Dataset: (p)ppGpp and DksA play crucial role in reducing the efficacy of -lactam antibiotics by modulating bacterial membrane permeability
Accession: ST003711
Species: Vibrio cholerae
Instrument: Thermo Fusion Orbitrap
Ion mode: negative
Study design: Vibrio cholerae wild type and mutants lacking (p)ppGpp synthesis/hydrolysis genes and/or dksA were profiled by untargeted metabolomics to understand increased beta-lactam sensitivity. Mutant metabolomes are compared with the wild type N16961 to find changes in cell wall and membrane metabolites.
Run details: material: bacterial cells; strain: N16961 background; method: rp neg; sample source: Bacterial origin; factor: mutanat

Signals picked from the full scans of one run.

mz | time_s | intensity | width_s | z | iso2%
139.0763 | 363 | 3.1e4 | 14 | - | -
232.1191 | 363 | 5.9e3 | 7 | - | -
456.8787 | 363 | 5.6e3 | 76 | - | -
193.0354 | 363 | 5.1e3 | 82 | - | -
76.9878 | 363 | 4.1e3 | 50 | - | -
143.1076 | 363 | 4.0e3 | 48 | - | -
122.8940 | 363 | 3.9e3 | 25 | - | -
268.0440 | 363 | 3.9e3 | 11 | - | -
227.9668 | 363 | 3.8e3 | 53 | - | -
250.1450 | 363 | 3.8e3 | 11 | - | -
150.9467 | 363 | 3.7e3 | 23 | - | -
234.9118 | 363 | 3.7e3 | 9 | - | -
292.9090 | 363 | 3.1e3 | 25 | - | -
125.0243 | 363 | 3.1e3 | 18 | - | -
806.1324 | 364 | 3.0e4 | 5 | - | -
176.9603 | 364 | 5.2e3 | 144 | - | -
272.9805 | 364 | 4.5e3 | 25 | - | -
306.9243 | 364 | 3.8e3 | 165 | - | -
103.0035 | 366 | 8.0e3 | 27 | - | -
90.7736 | 366 | 5.4e3 | 12 | - | -
606.6547 | 366 | 5.3e3 | 46 | - | -
144.9432 | 366 | 4.4e3 | 46 | - | -
184.9856 | 366 | 3.6e3 | 27 | - | -
424.8185 | 366 | 3.2e3 | 12 | - | -
142.9924 | 366 | 3.0e3 | 12 | - | -
147.0297 | 368 | 5.6e3 | 115 | - | -
142.9961 | 368 | 5.5e3 | 73 | - | -
155.0712 | 368 | 4.4e3 | 48 | - | -
270.9710 | 368 | 4.3e3 | 58 | - | -
243.9470 | 368 | 3.9e3 | 39 | - | -
88.0120 | 368 | 3.3e3 | 18 | - | -
191.9317 | 368 | 2.6e3 | 16 | - | -
197.0431 | 370 | 2.4e4 | 7 | - | -
147.9628 | 370 | 1.3e4 | 261 | - | -
99.0449 | 370 | 6.6e3 | 137 | - | -
118.9924 | 370 | 4.7e3 | 138 | - | -
307.8960 | 370 | 3.7e3 | 46 | - | -
334.8804 | 370 | 3.3e3 | 34 | - | -
187.8735 | 370 | 3.2e3 | 16 | - | -
262.9119 | 370 | 3.0e3 | 14 | - | -
143.0348 | 371 | 9.5e3 | 273 | - | -
385.8737 | 371 | 5.2e3 | 14 | - | -
174.8286 | 371 | 4.0e3 | 16 | - | -
269.2124 | 371 | 3.9e3 | 64 | - | -
535.5864 | 371 | 3.9e3 | 25 | - | -
126.0018 | 373 | 2.6e4 | 7 | - | -
435.9063 | 373 | 3.6e3 | 34 | - | -
216.8803 | 373 | 3.5e3 | 21 | - | -
297.9007 | 373 | 3.4e3 | 32 | - | -
201.0769 | 375 | 5.7e3 | 62 | - | -
146.9437 | 375 | 3.4e3 | 62 | - | -
160.8419 | 377 | 2.8e4 | 168 | - | -
177.9570 | 377 | 1.4e4 | 236 | - | -
114.9896 | 377 | 9.7e3 | 14 | - | -
622.1196 | 377 | 4.1e3 | 37 | - | -
127.0013 | 377 | 4.0e3 | 21 | - | -
271.8350 | 377 | 3.4e3 | 27 | - | -
100.0038 | 378 | 4.8e3 | 16 | - | -
388.8742 | 378 | 4.3e3 | 28 | - | -
521.8550 | 378 | 4.1e3 | 11 | - | -
154.9326 | 378 | 3.4e3 | 16 | - | -
112.9706 | 378 | 2.8e3 | 16 | - | -
90.9954 | 380 | 1.1e4 | 19 | - | -
365.8887 | 380 | 4.6e3 | 50 | - | -
101.9408 | 380 | 4.3e3 | 19 | - | -
152.9784 | 382 | 2.0e4 | 191 | - | -
91.0141 | 382 | 1.8e4 | 39 | - | -
199.0976 | 382 | 4.9e3 | 55 | - | -
222.9499 | 382 | 4.4e3 | 37 | - | -
68.9955 | 382 | 4.2e3 | 23 | - | -
181.9765 | 382 | 4.0e3 | 18 | - | -
169.0505 | 382 | 3.9e3 | 12 | - | -
169.0869 | 382 | 3.0e3 | 23 | - | -
100.9334 | 384 | 3.3e4 | 12 | - | -
476.8745 | 384 | 4.3e3 | 32 | - | -
112.9990 | 386 | 1.6e4 | 161 | - | -
667.8589 | 386 | 4.3e3 | 41 | - | -
203.8863 | 386 | 3.9e3 | 34 | - | -
315.8776 | 386 | 3.7e3 | 14 | - | -
216.8803 | 386 | 3.4e3 | 12 | - | -
271.9294 | 387 | 3.0e3 | 16 | - | -
116.0351 | 389 | 2.9e4 | 43 | - | -
164.9272 | 389 | 2.5e4 | 154 | - | -
511.7923 | 389 | 4.4e3 | 18 | - | -
548.8735 | 389 | 4.2e3 | 37 | - | -
141.8679 | 389 | 3.9e3 | 18 | - | -
155.0349 | 389 | 3.1e3 | 16 | - | -
617.2249 | 389 | 2.8e3 | 14 | - | -
263.8558 | 389 | 2.7e3 | 12 | - | -
91.2349 | 391 | 5.8e3 | 19 | - | -
147.9700 | 391 | 5.4e3 | 32 | - | -
456.8786 | 391 | 4.9e3 | 23 | - | -
228.9029 | 391 | 4.7e3 | 60 | - | -
393.8498 | 391 | 2.8e3 | 16 | - | -
134.0471 | 393 | 3.0e4 | 101 | - | -
230.9560 | 393 | 2.1e4 | 225 | - | -
90.9930 | 393 | 1.5e4 | 62 | - | -
136.8629 | 393 | 7.4e3 | 32 | - | -
343.8938 | 394 | 7.6e3 | 124 | - | -
173.1182 | 394 | 5.0e3 | 78 | - | -
656.8853 | 394 | 3.8e3 | 46 | - | -
101.0242 | 396 | 3.2e4 | 42 | - | -
523.0849 | 396 | 2.6e4 | 5 | - | -
687.7244 | 396 | 1.2e4 | 11 | - | -
153.0192 | 396 | 7.6e3 | 9 | - | -
598.8543 | 396 | 5.3e3 | 73 | - | -
262.9119 | 396 | 4.2e3 | 43 | - | -
604.8721 | 396 | 3.7e3 | 27 | - | -
339.8779 | 396 | 2.9e3 | 18 | - | -
163.0400 | 398 | 2.1e4 | 14 | - | -
447.9186 | 398 | 5.1e3 | 55 | - | -
91.0550 | 398 | 4.8e3 | 16 | - | -
417.8998 | 398 | 4.6e3 | 144 | - | -
104.0351 | 398 | 3.5e3 | 14 | - | -
206.9217 | 398 | 3.1e3 | 19 | - | -
131.9799 | 398 | 3.1e3 | 28 | - | -
201.8893 | 400 | 5.6e3 | 73 | - | -
272.9806 | 400 | 3.8e3 | 11 | - | -
237.9304 | 400 | 3.6e3 | 30 | - | -
141.0192 | 400 | 3.3e3 | 14 | - | -
130.9790 | 400 | 2.7e3 | 16 | - | -
199.0976 | 402 | 5.8e3 | 53 | - | -
367.0036 | 402 | 5.4e3 | 67 | - | -
162.9398 | 402 | 5.2e3 | 133 | - | -
248.8872 | 402 | 4.7e3 | 51 | - | -
324.8810 | 402 | 4.1e3 | 57 | - | -
150.9987 | 402 | 3.2e3 | 9 | - | -
224.9088 | 402 | 3.2e3 | 9 | - | -
403.8787 | 402 | 3.1e3 | 19 | - | -
183.9145 | 402 | 2.5e3 | 16 | - | -
181.9174 | 403 | 1.3e4 | 147 | - | -
173.5506 | 403 | 6.0e3 | 19 | - | -
127.0013 | 403 | 5.2e3 | 23 | - | -
315.8777 | 403 | 4.1e3 | 35 | - | -
501.8248 | 403 | 3.9e3 | 9 | - | -
357.8730 | 403 | 3.3e3 | 16 | - | -
544.8623 | 403 | 3.1e3 | 18 | - | -
117.0192 | 405 | 3.3e4 | 80 | - | -
243.1715 | 405 | 1.6e4 | 7 | - | -
435.9062 | 405 | 4.5e3 | 48 | - | -
461.8814 | 405 | 4.0e3 | 37 | - | -
433.8369 | 405 | 4.0e3 | 71 | - | -
524.8496 | 405 | 3.3e3 | 14 | - | -
320.8644 | 405 | 3.0e3 | 12 | - | -
141.0556 | 407 | 2.8e4 | 21 | - | -
159.1025 | 407 | 6.8e3 | 104 | - | -
387.8767 | 407 | 5.0e3 | 28 | - | -
126.9791 | 407 | 4.6e3 | 55 | - | -
88.9879 | 407 | 3.5e3 | 48 | - | -
250.1450 | 407 | 3.4e3 | 12 | - | -
424.9118 | 407 | 3.4e3 | 21 | - | -
361.8725 | 407 | 3.3e3 | 39 | - | -
321.9045 | 407 | 2.9e3 | 25 | - | -
193.9519 | 409 | 4.7e3 | 14 | - | -
254.9266 | 409 | 3.8e3 | 11 | - | -
150.9467 | 409 | 3.8e3 | 12 | - | -
139.0399 | 409 | 3.1e3 | 37 | - | -
128.9594 | 410 | 2.9e4 | 388 | - | -
114.9896 | 410 | 7.1e3 | 16 | - | -
91.2347 | 410 | 5.5e3 | 23 | - | -
233.8612 | 410 | 4.8e3 | 23 | - | -
213.0768 | 410 | 3.5e3 | 16 | - | -
222.9837 | 410 | 3.3e3 | 23 | - | -
90.9950 | 412 | 1.1e4 | 50 | - | -
142.9961 | 412 | 5.1e3 | 90 | - | -
184.9503 | 412 | 4.5e3 | 50 | - | -
222.9486 | 412 | 4.0e3 | 18 | - | -
126.8808 | 412 | 4.0e3 | 39 | - | -
169.0869 | 412 | 3.9e3 | 11 | - | -
101.9408 | 412 | 3.9e3 | 25 | - | -
456.8616 | 412 | 3.8e3 | 60 | - | -
164.9474 | 412 | 3.8e3 | 14 | - | -
78.9588 | 412 | 3.6e3 | 46 | - | -
640.8399 | 412 | 3.4e3 | 27 | - | -
342.8968 | 412 | 3.4e3 | 19 | - | -
352.9881 | 412 | 2.9e3 | 18 | - | -
412.8990 | 414 | 1.1e4 | 115 | - | -
219.9516 | 414 | 6.4e3 | 190 | - | -
344.1829 | 414 | 5.9e3 | 12 | - | -
401.8526 | 414 | 5.1e3 | 81 | - | -
413.8814 | 414 | 4.2e3 | 37 | - | -
269.2124 | 414 | 3.9e3 | 34 | - | -
289.9025 | 414 | 3.8e3 | 21 | - | -
177.0404 | 414 | 3.7e3 | 14 | - | -
235.9088 | 414 | 3.4e3 | 25 | - | -
192.9589 | 416 | 6.1e3 | 119 | - | -
91.0143 | 417 | 1.6e4 | 35 | - | -
174.8288 | 417 | 6.1e3 | 23 | - | -
136.8629 | 417 | 5.4e3 | 28 | - | -
227.9668 | 417 | 5.0e3 | 44 | - | -
498.9160 | 417 | 4.9e3 | 60 | - | -
73.0293 | 417 | 4.0e3 | 27 | - | -
193.0093 | 417 | 3.6e3 | 16 | - | -
122.8940 | 417 | 3.3e3 | 14 | - | -
181.9766 | 419 | 4.5e3 | 41 | - | -
306.9244 | 419 | 3.8e3 | 12 | - | -
146.9879 | 419 | 2.9e3 | 9 | - | -
100.0038 | 419 | 2.9e3 | 25 | - | -
363.1199 | 421 | 2.4e4 | 5 | - | -
148.9701 | 421 | 2.1e4 | 255 | - | -
